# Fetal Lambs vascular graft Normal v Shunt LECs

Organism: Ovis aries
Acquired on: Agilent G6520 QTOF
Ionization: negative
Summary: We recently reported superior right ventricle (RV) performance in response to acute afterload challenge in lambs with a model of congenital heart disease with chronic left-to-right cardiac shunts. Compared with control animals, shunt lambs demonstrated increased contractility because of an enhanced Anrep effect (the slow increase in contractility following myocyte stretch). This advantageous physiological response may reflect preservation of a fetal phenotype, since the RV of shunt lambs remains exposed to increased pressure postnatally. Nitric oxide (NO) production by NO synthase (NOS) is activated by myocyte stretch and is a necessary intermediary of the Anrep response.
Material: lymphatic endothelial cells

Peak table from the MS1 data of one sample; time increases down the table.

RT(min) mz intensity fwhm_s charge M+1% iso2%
23.49 216.921 1.3e3 7 - - -
23.49 176.045 1.3e3 109 - - -
23.49 300.993 1.0e3 38 - - -
23.51 276.947 1.6e3 45 - - -
23.54 439.862 1.3e3 12 - - -
23.54 186.972 1.3e3 6 - - -
23.56 579.814 1.2e3 38 - - -
23.56 253.028 9.8e2 7 - - -
23.56 259.921 9.3e2 95 - - -
23.57 280.940 1.0e3 11 - - -
23.59 443.255 9.2e2 79 - - -
23.61 434.875 1.0e3 14 - - -
23.61 214.919 9.9e2 19 - - -
23.61 416.859 9.0e2 8 - - -
23.62 264.036 1.2e3 19 - - -
23.62 433.293 1.0e3 49 - - -
23.64 222.026 1.1e3 41 - - -
23.66 533.810 9.6e2 80 - - -
23.67 196.883 1.5e3 26 - - -
23.67 222.029 1.1e3 13 - - -
23.67 256.236 1.1e3 92 - - -
23.71 338.895 2.3e3 112 - - -
23.71 205.016 1.0e3 16 - - -
23.71 446.880 9.0e2 14 - - -
23.72 254.901 2.1e3 33 - - -
23.72 198.955 9.3e2 9 - - -
23.72 441.866 9.0e2 26 - - -
23.74 192.883 1.8e3 22 - - -
23.74 318.897 9.9e2 8 3 70 -
23.74 122.031 9.2e2 20 - - -
23.74 311.169 9.0e2 39 - - -
23.76 264.034 1.4e3 29 - - -
23.76 432.908 9.7e2 9 - - -
23.77 218.920 1.2e3 8 - - -
23.77 432.920 1.1e3 22 - - -
23.77 280.938 1.0e3 12 - - -
23.77 442.858 1.0e3 44 - - -
23.79 223.021 1.4e3 23 - - -
23.79 172.830 9.1e2 60 - - -
23.79 323.012 8.9e2 38 - - -
